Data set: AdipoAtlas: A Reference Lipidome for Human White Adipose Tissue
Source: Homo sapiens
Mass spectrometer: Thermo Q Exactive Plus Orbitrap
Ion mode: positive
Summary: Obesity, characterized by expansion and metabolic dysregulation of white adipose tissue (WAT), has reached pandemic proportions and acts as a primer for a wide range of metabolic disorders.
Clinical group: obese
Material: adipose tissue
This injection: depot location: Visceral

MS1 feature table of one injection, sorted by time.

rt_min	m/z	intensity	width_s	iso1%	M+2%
16.28	445.367	1.5e6	13	-	-
16.28	1441.214	1.4e6	6	70	36
16.28	1076.840	1.4e6	8	-	-
16.28	791.577	1.1e6	17	-	-
16.28	690.563	9.7e5	9	-	-
16.28	538.519	8.7e5	9	-	-
16.28	539.522	5.1e5	4	-	-
16.28	766.538	7.7e5	8	-	-
16.28	526.293	5.8e5	10	-	-
16.29	149.023	1.9e6	8	-	-
16.30	1409.104	1.2e6	7	106	38
16.31	790.574	2.2e6	17	-	-
16.31	114.092	1.5e6	7	-	-
16.31	792.553	1.5e6	9	26	-
16.32	689.559	2.0e6	10	-	-
16.32	544.303	1.9e6	11	-	-
16.32	737.640	1.7e6	11	-	-
16.32	762.634	5.5e5	9	-	-
16.32	585.449	5.0e5	7	-	-
16.34	214.084	1.4e6	7	-	-
16.34	103.956	1.3e6	25	-	-
16.34	743.092	5.7e5	8	55	-
16.34	760.628	5.4e6	10	44	-
16.34	793.542	2.3e6	8	54	12
16.34	361.273	1.2e6	13	-	-
16.34	1435.121	7.8e5	10	107	46
16.34	104.107	5.4e5	5	-	-
16.35	728.519	4.0e6	8	41	7
16.35	727.038	6.8e5	5	34	-
16.35	545.307	5.6e5	10	-	-
16.36	114.092	1.3e6	5	-	-
16.37	764.522	1.3e6	11	52	-
16.37	790.537	6.4e5	14	62	-
16.38	215.089	1.6e6	93	-	-
16.39	149.023	1.7e6	5	-	-
16.39	214.095	1.4e6	32	-	-
16.40	141.000	4.1e6	12	-	-
16.40	823.525	5.2e5	13	50	-
16.41	740.046	8.7e5	7	48	-
16.41	603.535	5.0e5	10	32	-
16.42	159.011	1.9e6	40	-	-
16.42	752.558	5.5e5	7	56	-
16.43	214.084	1.4e6	10	-	-
16.43	160.023	7.1e5	18	-	-
16.44	751.572	1.1e6	12	50	27
16.45	822.522	9.3e5	11	-	-
16.45	732.597	6.7e5	15	-	-
16.45	732.581	5.0e5	8	62	-
16.47	141.000	4.2e6	6	-	-
16.47	779.543	9.5e5	12	-	-
16.47	1464.100	8.5e5	8	81	-
16.47	792.590	1.2e6	17	58	-
16.47	606.509	9.3e5	13	-	-
16.47	770.509	8.0e5	13	-	-
16.49	735.562	3.3e6	15	20	-
16.49	766.574	2.5e6	16	-	-
16.49	149.023	1.7e6	8	-	-
16.49	748.527	8.2e5	12	-	-
16.50	722.511	2.0e6	11	43	-
16.50	741.562	1.5e6	15	24	-
16.50	607.512	5.6e5	9	-	-
16.52	118.065	1.9e6	23	-	-
16.53	780.045	8.7e5	11	-	-
16.53	782.520	6.2e5	7	47	-
16.53	769.052	5.3e5	5	-	-
16.53	767.577	1.3e6	17	24	-
16.54	160.023	6.4e5	8	-	-
16.56	782.531	1.8e6	11	51	-
16.56	114.092	1.3e6	32	-	-
16.56	782.617	9.7e5	11	47	-
16.57	212.074	2.1e6	17	-	-
16.57	905.593	1.2e6	9	-	-
16.58	214.084	1.3e6	9	-	-
16.59	627.534	4.7e6	8	44	-
16.59	820.524	1.3e6	10	59	-
16.59	195.640	8.7e5	11	13	-
16.59	410.762	5.1e5	6	-	-
16.60	830.566	3.7e6	9	45	10
16.60	904.590	2.2e6	10	-	-
16.60	887.563	1.4e6	8	57	16
16.60	872.538	1.2e6	14	53	20
16.60	805.052	1.2e6	8	-	-
16.60	700.572	8.3e5	10	-	-
16.60	520.303	5.1e5	14	34	-
16.60	118.065	1.9e6	5	-	-
16.60	817.558	9.3e5	6	70	-
16.60	909.545	4.9e5	7	56	-
16.61	146.980	2.6e6	17	-	-
16.62	102.092	3.8e6	22	-	-
16.62	361.273	1.3e6	10	23	-
16.62	690.507	8.5e5	11	50	-
16.62	522.597	7.1e5	6	-	-
16.62	556.303	6.6e5	8	29	-
16.63	141.000	4.0e6	3	-	-
16.64	793.052	9.1e5	5	-	-
16.65	768.554	2.2e6	12	-	-
16.65	717.590	2.1e6	11	39	17
16.65	835.603	1.8e6	19	-	-
16.65	574.314	1.5e6	10	-	-
16.65	520.436	5.9e5	10	37	-
16.66	578.511	9.3e5	9	-	-
16.66	577.519	5.9e5	11	-	-
16.66	141.000	4.5e6	3	-	-
16.66	214.084	1.4e6	9	-	-
16.70	759.606	1.1e6	8	-	-
16.70	728.559	4.9e5	9	-	-
16.72	836.605	6.1e5	18	-	-
16.72	1336.073	5.0e5	11	-	-
16.73	834.600	3.3e6	17	-	-
16.73	214.084	1.5e6	15	-	-
16.73	759.536	1.3e6	4	-	-
16.73	741.525	2.1e6	10	-	-
16.73	769.557	1.5e6	15	-	-
16.73	1159.833	1.0e6	13	-	-
16.74	788.597	5.3e5	12	-	-
16.75	758.533	3.6e6	16	-	-
16.75	758.600	2.9e6	15	-	-
16.75	758.513	8.3e5	9	-	-
16.76	141.000	3.4e6	2	-	-
16.76	398.762	6.7e5	14	58	-
16.78	740.522	4.5e6	10	-	-
16.78	766.537	2.5e6	15	51	-
16.78	189.640	1.7e6	15	13	-
16.78	632.525	1.2e6	11	-	-
16.78	524.504	8.4e5	10	46	-
16.78	189.891	7.4e5	15	-	-
16.78	506.493	5.4e5	9	-	-
16.79	790.574	5.4e6	13	56	-
16.79	610.184	1.2e6	12	55	-
16.79	770.061	9.5e5	10	-	-
16.79	1159.332	7.5e5	13	109	-
16.79	755.785	5.1e5	12	38	-
16.79	214.095	1.2e6	11	-	-
16.79	1463.151	7.8e5	5	80	47
16.79	708.599	5.4e5	10	-	-
16.80	141.000	3.7e6	3	-	-
16.80	633.528	5.8e5	11	28	-
16.82	759.536	1.6e6	8	-	-
16.82	816.590	1.1e6	13	59	-
16.82	792.579	8.4e5	11	-	-
16.82	612.181	4.9e5	8	35	-
16.83	100.076	5.7e6	4	-	-
16.83	1172.840	5.6e5	16	-	-
16.85	758.540	1.1e6	5	-	-
16.85	1172.338	5.2e5	12	84	-
16.86	781.052	2.2e6	16	25	-
16.86	849.542	1.3e6	11	-	-
16.86	797.527	1.1e6	20	-	-
16.87	727.572	1.9e6	13	-	-
16.88	793.558	1.3e6	14	81	-
16.88	337.273	5.6e5	9	23	-
16.89	212.074	2.1e6	29	-	-
16.89	796.524	1.8e6	21	-	-
16.90	149.023	1.8e6	32	-	-
16.90	492.441	6.4e5	10	42	-
16.90	550.314	5.2e5	9	36	-
16.91	728.575	8.4e5	12	-	-
16.92	848.538	2.5e6	11	-	-
16.92	745.557	2.1e6	11	-	-
16.92	214.084	1.4e6	9	-	-
16.93	146.980	3.1e6	9	-	-
16.93	232.119	9.0e5	49	-	-
16.94	125.986	8.3e5	62	-	-
16.96	223.096	1.1e6	54	-	-
16.96	770.569	8.4e5	12	43	-
16.97	214.084	1.5e6	7	-	-
16.98	744.553	4.9e6	11	-	-
16.98	495.441	4.0e6	9	35	7
16.98	716.522	3.2e6	11	47	-
16.98	535.433	1.6e6	7	32	-
16.98	738.503	5.5e5	6	-	-
17.00	742.537	2.2e6	19	48	-
17.00	114.092	1.4e6	6	-	-
17.00	758.604	7.5e5	6	-	-
17.01	748.527	3.9e6	10	46	-
17.01	561.449	2.7e6	19	43	8
17.01	778.072	8.5e5	6	110	-
17.01	739.571	7.9e5	11	51	-
17.02	530.478	2.5e6	10	-	-
17.04	141.000	4.5e6	16	-	-
17.04	118.065	2.1e6	26	-	-
17.04	214.084	1.5e6	12	-	-
17.04	215.096	5.1e5	15	-	-
17.04	750.533	5.1e5	10	-	-
17.04	531.481	9.8e5	10	-	-
17.05	102.092	3.7e6	16	-	-
17.05	719.596	6.6e5	13	-	-
17.07	774.542	1.4e6	10	55	-
17.07	285.242	8.3e5	12	28	-
17.08	539.467	6.9e5	13	50	-
17.09	690.543	5.0e6	13	47	9
17.09	818.605	1.6e6	26	60	-
17.09	843.582	1.5e6	18	-	-
17.09	708.511	1.0e6	10	49	-
17.09	754.651	5.8e5	3	-	-
17.09	822.540	5.5e5	29	-	-
17.09	754.580	5.1e5	13	-	-
17.09	753.567	5.0e5	11	-	-
17.10	721.557	5.8e6	11	-	-
17.10	756.622	4.6e6	11	16	-
